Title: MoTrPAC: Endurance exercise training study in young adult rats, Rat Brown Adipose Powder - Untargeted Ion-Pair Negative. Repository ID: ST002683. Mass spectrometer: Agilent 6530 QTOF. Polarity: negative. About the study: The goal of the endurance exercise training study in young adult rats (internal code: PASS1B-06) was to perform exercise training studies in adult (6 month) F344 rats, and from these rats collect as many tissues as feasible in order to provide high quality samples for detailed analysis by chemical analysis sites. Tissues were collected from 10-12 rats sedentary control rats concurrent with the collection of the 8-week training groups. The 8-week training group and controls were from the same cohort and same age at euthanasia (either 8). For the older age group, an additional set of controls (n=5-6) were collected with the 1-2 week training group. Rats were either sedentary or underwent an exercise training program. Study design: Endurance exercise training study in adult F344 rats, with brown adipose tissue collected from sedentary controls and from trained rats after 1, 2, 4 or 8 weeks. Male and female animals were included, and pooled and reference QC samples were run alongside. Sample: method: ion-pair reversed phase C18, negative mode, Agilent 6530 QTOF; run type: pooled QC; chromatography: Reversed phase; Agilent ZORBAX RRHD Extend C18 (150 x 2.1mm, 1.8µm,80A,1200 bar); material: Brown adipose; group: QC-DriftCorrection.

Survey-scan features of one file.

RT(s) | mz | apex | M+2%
450 | 113.023 | 4.6e3 | -
450 | 342.995 | 4.6e3 | -
450 | 425.000 | 4.0e3 | -
450 | 157.013 | 3.2e3 | -
450 | 185.007 | 3.1e3 | -
450 | 524.980 | 2.9e3 | -
450 | 584.972 | 2.7e3 | -
450 | 115.998 | 2.6e3 | -
450 | 271.011 | 2.6e3 | -
450 | 360.973 | 2.2e3 | -
450 | 370.988 | 2.1e3 | -
451 | 481.000 | 9.9e3 | -
451 | 187.982 | 6.5e3 | -
451 | 339.007 | 5.3e3 | -
451 | 459.029 | 4.5e3 | -
451 | 213.002 | 4.1e3 | -
451 | 437.003 | 3.8e3 | -
451 | 431.006 | 3.7e3 | -
451 | 606.990 | 3.1e3 | -
451 | 85.028 | 2.9e3 | -
451 | 600.972 | 2.8e3 | -
451 | 283.006 | 2.5e3 | -
451 | 590.993 | 2.3e3 | -
451 | 568.967 | 2.2e3 | -
451 | 288.986 | 2.1e3 | -
452 | 87.010 | 7.0e3 | -
452 | 476.104 | 3.5e3 | -
452 | 502.988 | 3.0e3 | -
452 | 244.999 | 2.9e3 | -
452 | 160.962 | 2.5e3 | -
452 | 439.981 | 2.5e3 | -
453 | 311.015 | 6.0e3 | -
453 | 320.093 | 4.1e3 | -
453 | 432.114 | 3.4e3 | -
453 | 342.076 | 2.5e3 | -
453 | 428.974 | 2.2e3 | -
453 | 413.085 | 2.2e3 | -
453 | 548.991 | 2.1e3 | -
454 | 313.990 | 3.9e3 | -
454 | 490.992 | 3.4e3 | -
454 | 393.017 | 3.3e3 | -
454 | 99.927 | 3.0e3 | -
454 | 572.989 | 2.6e3 | -
454 | 236.948 | 2.3e3 | -
456 | 416.981 | 4.0e3 | -
456 | 390.144 | 3.8e3 | -
456 | 346.297 | 3.1e3 | -
457 | 398.982 | 8.3e3 | -
457 | 374.993 | 5.6e3 | -
457 | 100.934 | 4.6e3 | -
458 | 408.985 | 2.6e3 | -
458 | 518.950 | 2.2e3 | -
459 | 316.980 | 6.0e3 | -
459 | 236.972 | 5.7e3 | -
459 | 176.989 | 3.5e3 | -
459 | 383.984 | 3.5e3 | -
459 | 119.948 | 3.3e3 | -
459 | 400.982 | 3.2e3 | -
459 | 538.996 | 2.6e3 | -
460 | 498.984 | 7.0e3 | -
460 | 115.921 | 4.6e3 | -
460 | 580.986 | 4.6e3 | -
460 | 440.967 | 4.5e3 | -
460 | 347.012 | 4.3e3 | -
460 | 545.014 | 3.7e3 | -
460 | 536.176 | 3.1e3 | -
460 | 511.018 | 3.1e3 | -
460 | 392.965 | 2.8e3 | -
460 | 215.922 | 2.7e3 | -
460 | 299.159 | 2.6e3 | -
460 | 604.973 | 2.6e3 | -
460 | 117.930 | 2.4e3 | -
460 | 318.978 | 2.4e3 | -
460 | 185.044 | 2.3e3 | -
460 | 116.972 | 2.2e3 | -
461 | 463.013 | 1.0e4 | -
461 | 305.024 | 9.1e3 | -
461 | 132.925 | 8.2e3 | -
461 | 296.185 | 6.7e3 | -
461 | 143.992 | 6.7e3 | -
461 | 469.029 | 5.5e3 | -
461 | 306.050 | 5.5e3 | -
461 | 587.003 | 5.4e3 | -
461 | 372.171 | 4.9e3 | -
461 | 454.174 | 4.6e3 | -
461 | 516.956 | 4.4e3 | -
461 | 456.996 | 3.6e3 | -
461 | 223.021 | 3.4e3 | -
461 | 378.101 | 3.2e3 | -
461 | 438.987 | 3.1e3 | -
461 | 343.970 | 3.1e3 | -
461 | 540.971 | 3.1e3 | -
461 | 562.984 | 3.1e3 | -
461 | 429.017 | 2.8e3 | -
461 | 390.000 | 2.5e3 | -
461 | 546.988 | 2.4e3 | -
461 | 374.928 | 2.1e3 | -
462 | 505.001 | 1.1e4 | -
462 | 340.996 | 1.1e4 | -
462 | 387.026 | 9.3e3 | -
462 | 480.986 | 7.1e3 | -
462 | 131.946 | 5.4e3 | -
462 | 522.968 | 4.5e3 | -
462 | 598.959 | 3.3e3 | -
462 | 482.984 | 3.3e3 | -
462 | 258.991 | 2.8e3 | -
462 | 460.191 | 2.7e3 | -
462 | 464.987 | 2.2e3 | -
462 | 576.939 | 2.2e3 | -
463 | 219.979 | 5.3e3 | -
463 | 358.949 | 3.9e3 | -
463 | 378.188 | 3.4e3 | -
463 | 482.992 | 3.1e3 | -
463 | 472.146 | 2.5e3 | -
463 | 407.021 | 2.5e3 | -
464 | 303.034 | 8.5e3 | -
464 | 325.015 | 8.4e3 | -
464 | 507.977 | 3.7e3 | -
464 | 356.992 | 2.3e3 | -
465 | 363.007 | 4.7e3 | -
465 | 341.023 | 4.7e3 | -
465 | 425.974 | 3.5e3 | -
465 | 465.987 | 2.5e3 | -
465 | 426.022 | 2.5e3 | -
465 | 418.093 | 2.2e3 | -
466 | 259.023 | 7.7e3 | -
466 | 282.959 | 5.4e3 | -
466 | 512.969 | 3.7e3 | -
466 | 364.963 | 2.8e3 | -
466 | 301.982 | 2.4e3 | -
466 | 237.951 | 2.3e3 | -
467 | 955.972 | 8.8e3 | -
467 | 276.942 | 5.7e3 | -
467 | 358.946 | 5.0e3 | -
467 | 200.955 | 4.3e3 | -
467 | 344.000 | 3.4e3 | -
467 | 966.002 | 3.1e3 | -
467 | 1089.991 | 3.1e3 | -
467 | 332.994 | 2.1e3 | -
468 | 360.972 | 6.7e3 | -
468 | 168.992 | 6.0e3 | -
468 | 253.969 | 4.5e3 | -
468 | 348.963 | 2.8e3 | -
468 | 279.916 | 2.4e3 | -
468 | 285.933 | 2.4e3 | -
469 | 96.970 | 8.5e3 | -
469 | 338.990 | 4.4e3 | -
469 | 250.994 | 3.5e3 | -
469 | 445.948 | 2.4e3 | -
471 | 268.917 | 2.9e3 | -
472 | 511.037 | 4.2e3 | -
472 | 583.058 | 4.2e3 | -
472 | 599.986 | 3.7e3 | -
472 | 505.975 | 3.4e3 | -
472 | 524.982 | 2.9e3 | -
473 | 754.024 | 9.7e3 | 7
473 | 839.042 | 9.0e3 | 13
473 | 427.014 | 8.7e3 | -
473 | 429.989 | 8.2e3 | -
473 | 449.058 | 7.6e3 | -
473 | 386.024 | 6.7e3 | -
473 | 861.025 | 6.2e3 | -
473 | 503.000 | 5.9e3 | -
473 | 1009.046 | 5.2e3 | 14
473 | 78.960 | 4.7e3 | -
473 | 691.028 | 4.4e3 | -
473 | 302.004 | 4.3e3 | -
473 | 1031.027 | 4.1e3 | -
473 | 1163.079 | 3.9e3 | -
473 | 1185.058 | 3.9e3 | 22
473 | 441.946 | 3.3e3 | -
473 | 442.987 | 3.0e3 | -
473 | 706.993 | 3.0e3 | -
473 | 767.023 | 2.9e3 | -
473 | 832.981 | 2.4e3 | -
473 | 483.992 | 2.4e3 | -
473 | 1094.023 | 2.3e3 | -
473 | 471.039 | 2.3e3 | -
473 | 553.046 | 2.1e3 | -
473 | 745.031 | 2.1e3 | -
474 | 423.971 | 8.0e3 | -
474 | 486.967 | 5.5e3 | -
474 | 748.006 | 4.8e3 | -
474 | 438.969 | 3.3e3 | -
474 | 481.018 | 3.3e3 | -
474 | 509.016 | 3.2e3 | -
474 | 769.991 | 3.1e3 | -
474 | 1100.043 | 2.9e3 | -
474 | 280.023 | 2.7e3 | -
474 | 508.950 | 2.4e3 | -
474 | 789.004 | 2.2e3 | -
475 | 492.984 | 7.8e3 | -
475 | 527.961 | 2.1e3 | -
479 | 1019.050 | 3.0e3 | -
479 | 708.018 | 2.1e3 | -
480 | 980.949 | 3.6e3 | -
480 | 434.041 | 3.6e3 | -
480 | 1087.021 | 3.6e3 | -
480 | 1034.062 | 2.9e3 | -
480 | 143.982 | 2.9e3 | -
